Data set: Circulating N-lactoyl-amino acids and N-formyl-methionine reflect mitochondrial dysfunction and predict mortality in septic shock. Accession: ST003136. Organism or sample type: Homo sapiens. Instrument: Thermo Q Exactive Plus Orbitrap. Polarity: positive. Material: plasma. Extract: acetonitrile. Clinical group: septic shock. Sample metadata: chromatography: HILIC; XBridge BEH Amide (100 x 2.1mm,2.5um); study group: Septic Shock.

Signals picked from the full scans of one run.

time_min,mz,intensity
3.90,134.027,1.8e5
3.90,291.069,1.3e5
3.90,630.385,1.3e5
3.90,169.069,8.6e4
3.90,571.249,7.3e4
3.90,220.129,5.8e4
3.90,106.065,5.3e4
3.90,275.126,4.7e4
3.90,320.097,4.5e4
3.93,186.113,4.5e5
3.93,263.103,4.2e5
3.93,285.085,1.9e5
3.93,219.084,1.8e5
3.93,468.202,1.1e5
3.93,237.087,8.4e4
3.93,88.022,6.6e4
3.93,211.069,5.9e4
3.93,308.161,5.6e4
3.93,194.054,5.3e4
3.93,540.282,5.1e4
3.95,313.101,1.2e5
3.95,326.196,9.2e4
3.95,172.133,5.7e4
3.97,183.069,6.1e5
3.97,158.027,2.1e5
3.97,568.348,1.3e5
3.97,238.071,1.3e5
3.97,275.106,1.1e5
3.97,281.113,9.1e4
3.97,227.053,7.9e4
3.97,297.088,7.7e4
3.97,136.048,7.5e4
3.97,224.074,4.8e4
3.99,182.081,3.1e5
3.99,205.051,2.9e5
3.99,325.176,2.3e5
3.99,347.158,8.4e4
4.01,160.133,3.1e5
4.01,104.992,2.5e5
4.01,176.038,1.9e5
4.01,73.076,1.4e5
4.01,128.954,6.3e4
4.03,307.020,1.6e5
4.03,97.040,5.9e4
4.03,212.103,5.4e4
4.05,146.060,9.3e5
4.05,312.119,5.0e5
4.05,94.065,2.8e5
4.05,462.197,2.7e5
4.05,160.037,2.6e5
4.05,675.351,2.3e5
4.05,157.076,2.3e5
4.05,265.035,1.8e5
4.05,558.291,1.4e5
4.05,251.128,9.3e4
4.05,264.123,9.0e4
4.05,139.052,8.3e4
4.05,158.084,7.4e4
4.05,229.118,7.2e4
4.05,563.245,7.1e4
4.05,199.181,6.4e4
4.05,533.091,5.3e4
4.07,409.187,1.1e6
4.07,560.306,6.6e5
4.07,132.081,6.6e5
4.07,607.312,6.5e5
4.07,91.054,5.4e5
4.07,206.095,2.9e5
4.07,565.262,2.9e5
4.07,170.060,2.5e5
4.07,431.169,2.3e5
4.07,176.128,2.1e5
4.07,271.075,1.8e5
4.07,467.152,1.8e5
4.07,143.073,1.6e5
4.07,268.104,1.3e5
4.07,189.068,1.2e5
4.07,293.057,1.1e5
4.07,115.054,1.1e5
4.09,144.081,1.1e6
4.09,353.170,8.8e5
4.09,180.102,4.4e5
4.09,130.065,4.4e5
4.09,176.069,4.2e5
4.09,305.186,3.9e5
4.09,171.149,3.0e5
4.09,430.265,2.7e5
4.09,355.186,2.3e5
4.09,119.073,2.3e5
4.09,471.220,2.2e5
4.09,117.057,2.2e5
4.09,623.307,2.1e5
4.09,281.032,2.1e5
4.09,436.122,2.0e5
4.09,235.071,1.9e5
4.09,115.039,1.8e5
4.09,631.310,1.6e5
4.09,97.028,1.5e5
4.09,74.023,1.2e5
4.09,759.286,1.1e5
4.09,156.102,1.0e5
4.09,184.097,1.0e5
4.09,378.240,9.1e4
4.09,323.196,8.7e4
4.09,142.065,8.3e4
4.09,323.053,8.3e4
4.09,589.301,7.8e4
4.09,92.037,7.6e4
4.09,154.086,6.7e4
4.09,117.066,5.7e4
4.09,300.134,4.9e4
4.11,303.170,1.1e6
4.11,91.054,1.1e6
4.11,190.086,9.5e5
4.11,364.225,8.5e5
4.11,386.238,7.0e5
4.11,207.113,6.4e5
4.11,121.078,5.6e5
4.11,77.038,4.9e5
4.11,408.251,4.8e5
4.11,93.070,4.0e5
4.11,641.318,3.6e5
4.11,673.308,3.5e5
4.11,475.133,3.3e5
4.11,85.028,3.2e5
4.11,198.062,3.2e5
4.11,710.416,2.8e5
4.11,611.343,2.8e5
4.11,102.046,2.6e5
4.11,158.117,2.4e5
4.11,257.074,2.3e5
4.11,625.323,2.3e5
4.11,758.569,2.2e5
4.11,643.332,2.1e5
4.11,765.333,2.1e5
4.11,220.044,1.8e5
4.11,121.065,1.8e5
4.11,337.142,1.8e5
4.11,689.302,1.7e5
4.11,380.256,1.5e5
4.11,479.128,1.4e5
4.11,105.070,1.4e5
4.11,387.085,1.4e5
4.11,104.062,1.3e5
4.11,244.062,1.0e5
4.11,695.289,9.7e4
4.11,164.925,9.5e4
4.11,311.160,9.2e4
4.11,786.599,9.2e4
4.11,147.113,9.0e4
4.11,640.305,7.8e4
4.11,126.092,7.6e4
4.11,782.568,7.1e4
4.11,111.092,6.8e4
4.11,135.081,6.6e4
4.11,288.086,6.5e4
4.11,514.182,6.4e4
4.11,342.179,5.8e4
4.11,124.076,5.7e4
4.13,136.076,1.2e6
4.13,247.048,1.0e6
4.13,253.056,8.8e5
4.13,666.390,7.2e5
4.13,321.181,5.0e5
4.13,115.075,4.6e5
4.13,342.212,3.9e5
4.13,222.079,3.0e5
4.13,163.086,2.9e5
4.13,275.124,2.7e5
4.13,119.069,2.5e5
4.13,174.055,2.5e5
4.13,397.111,2.4e5
4.13,282.027,2.2e5
4.13,290.135,2.2e5
4.13,148.076,1.8e5
4.13,263.139,1.8e5
4.13,214.144,1.6e5
4.13,204.042,1.5e5
4.13,500.202,1.2e5
4.13,440.116,1.2e5
4.13,359.112,1.2e5
4.13,767.348,1.1e5
4.13,484.244,6.2e4
4.13,392.287,4.7e4
4.15,220.064,9.8e5
4.15,319.069,7.4e5
4.15,646.416,6.8e5
4.15,615.315,5.8e5
4.15,130.050,5.0e5
4.15,242.046,4.6e5
4.15,446.192,4.6e5
4.15,477.213,4.0e5
4.15,651.370,3.1e5
4.15,234.167,2.7e5
4.15,302.196,2.7e5
4.15,339.166,2.5e5
4.15,794.468,2.5e5
4.15,120.125,2.1e5
4.15,291.031,1.9e5
4.15,297.106,1.7e5
4.15,488.239,1.7e5
4.15,385.142,1.6e5
4.15,236.171,1.4e5
4.15,673.352,1.4e5
4.15,226.024,1.1e5
4.15,214.087,9.9e4
4.15,647.304,9.0e4
4.15,284.022,7.9e4
4.15,116.082,5.5e4
4.17,304.154,4.1e5
4.17,74.071,3.5e5
4.17,345.142,2.5e5
4.17,154.061,2.5e5
4.17,203.053,2.2e5
4.17,257.155,1.5e5
4.17,173.081,1.3e5
4.17,654.229,1.3e5
4.17,379.233,1.1e5
4.17,260.076,8.9e4
4.17,300.181,7.6e4
4.17,495.241,7.2e4
4.17,381.213,6.4e4
4.17,763.317,6.2e4
4.17,82.945,5.1e4
4.19,446.259,1.2e6
4.19,451.136,6.6e5
4.19,114.091,5.2e5
4.19,416.191,3.6e5
4.19,284.064,3.5e5
4.19,173.092,2.9e5
4.19,323.160,2.6e5
4.19,256.118,2.5e5
4.19,613.299,1.9e5
4.19,421.147,1.4e5
4.19,481.218,1.3e5
4.19,135.003,1.3e5
4.19,138.013,1.1e5
4.19,261.094,1.1e5
4.19,203.139,9.6e4
4.19,693.363,9.6e4
4.19,408.179,9.6e4
4.19,279.159,5.2e4
4.21,132.096,1.1e6
4.21,402.233,8.7e5
4.21,132.095,6.6e5
4.21,657.313,5.0e5
4.21,655.297,2.8e5
4.21,326.146,2.6e5
4.21,223.021,1.7e5
4.21,639.302,1.7e5
4.21,287.160,1.6e5
4.21,479.202,1.6e5
4.21,659.328,1.5e5
4.21,760.483,1.5e5
4.21,760.583,1.4e5
4.21,335.160,1.3e5
4.21,363.126,1.1e5
4.21,473.118,1.1e5
4.21,679.294,9.0e4
4.21,226.082,8.5e4
4.21,306.189,7.7e4
4.21,153.066,6.7e4
4.21,301.118,6.1e4
4.21,233.151,6.0e4
4.21,93.022,5.8e4
4.23,217.118,6.5e5
4.23,160.097,3.0e5
4.23,183.074,2.5e5
4.23,407.188,1.8e5
4.23,456.201,1.7e5
4.23,534.223,1.1e5
4.23,73.028,7.8e4
4.23,219.076,7.7e4
4.23,139.086,4.9e4
4.25,176.066,8.9e5
4.25,358.207,4.9e5
4.25,413.108,4.7e5
4.25,115.087,4.6e5
4.25,577.226,1.7e5
4.25,319.116,1.5e5
4.25,188.092,1.3e5
4.25,75.031,1.3e5
4.25,341.098,1.1e5
4.25,218.093,5.3e4
4.25,159.076,4.7e4
4.26,273.048,9.4e5
4.26,407.100,8.4e5
4.26,86.099,7.3e5
4.26,500.239,6.5e5
4.26,314.181,5.1e5
4.26,427.197,5.0e5
4.26,248.043,4.4e5
4.26,366.187,4.1e5
4.26,173.129,3.9e5
4.26,168.069,3.4e5
4.26,144.982,3.0e5
4.26,759.262,2.3e5
4.26,86.100,2.3e5
4.26,146.118,2.1e5
4.26,86.069,1.9e5
4.26,606.328,1.8e5
4.26,86.123,1.5e5
4.26,344.194,1.5e5
4.26,250.038,1.5e5
4.26,176.139,1.5e5
4.26,191.081,1.4e5
4.26,289.069,1.3e5
4.26,86.106,1.2e5
4.26,117.114,1.2e5
4.26,235.092,1.1e5
4.26,146.980,1.0e5
4.26,656.300,9.6e4
4.26,153.090,7.9e4
4.26,229.155,7.0e4
4.26,395.196,6.5e4
4.26,143.082,6.1e4
4.26,106.065,6.0e4
4.26,690.306,5.2e4
4.26,89.035,5.0e4
4.26,304.212,4.8e4
4.26,789.330,4.7e4
4.28,176.029,3.3e5
4.28,674.374,3.1e5
4.28,691.319,2.5e5
4.28,90.055,2.2e5
4.28,640.368,1.6e5
4.28,371.032,1.4e5
4.28,286.115,1.4e5
4.28,190.051,1.2e5
4.28,224.064,1.2e5
4.28,565.262,1.1e5
4.28,217.068,1.1e5
4.28,242.051,1.0e5
4.28,103.050,1.0e5
4.28,157.061,8.9e4
4.28,429.165,8.0e4
4.28,809.331,7.1e4
4.28,264.034,6.9e4
4.28,657.178,6.9e4
4.28,266.106,5.9e4
4.28,660.330,5.3e4
4.28,350.171,5.0e4
4.30,380.095,1.0e5
4.30,202.108,9.7e4
4.30,192.102,8.5e4
4.32,245.077,9.4e5
4.32,283.033,9.2e5
4.32,270.155,6.3e5
4.32,253.128,6.1e5
4.32,289.041,5.2e5
4.32,533.110,2.8e5
4.32,209.056,2.4e5
4.32,187.058,2.0e5
4.32,277.105,1.9e5
4.32,275.110,1.8e5
4.32,396.072,1.6e5
4.32,511.128,1.4e5
4.32,505.185,1.3e5
4.32,255.134,1.3e5
4.32,155.045,1.2e5
4.32,268.056,9.2e4
4.32,223.108,8.3e4
4.32,480.186,8.2e4
4.32,717.133,7.6e4
4.32,179.045,6.9e4
4.32,70.065,6.5e4
4.32,265.043,5.6e4
4.32,115.050,5.3e4
4.32,285.122,4.8e4
4.34,199.001,8.9e5
4.34,215.064,5.4e5
4.34,200.997,3.3e5
4.34,473.064,2.7e5
4.34,203.116,2.2e5
4.34,546.254,2.1e5
4.34,347.095,1.8e5
4.34,224.101,1.8e5
4.34,168.077,1.4e5
4.34,551.210,1.4e5
4.34,231.038,1.1e5
4.34,618.385,1.1e5
4.34,193.082,1.0e5
4.34,160.043,9.6e4
4.34,413.079,7.9e4
4.34,305.015,7.8e4
4.34,495.045,7.7e4
4.34,71.060,6.8e4
4.34,96.081,5.9e4
4.34,119.086,4.9e4
4.36,632.400,9.0e5
4.36,637.356,7.3e5
4.36,159.113,3.3e5
4.36,134.118,9.0e4
4.36,158.129,8.9e4
4.36,512.160,4.7e4
4.38,209.102,6.6e5
4.38,615.374,5.5e5
4.38,403.321,4.1e5
4.38,385.310,3.9e5
4.38,247.106,3.6e5
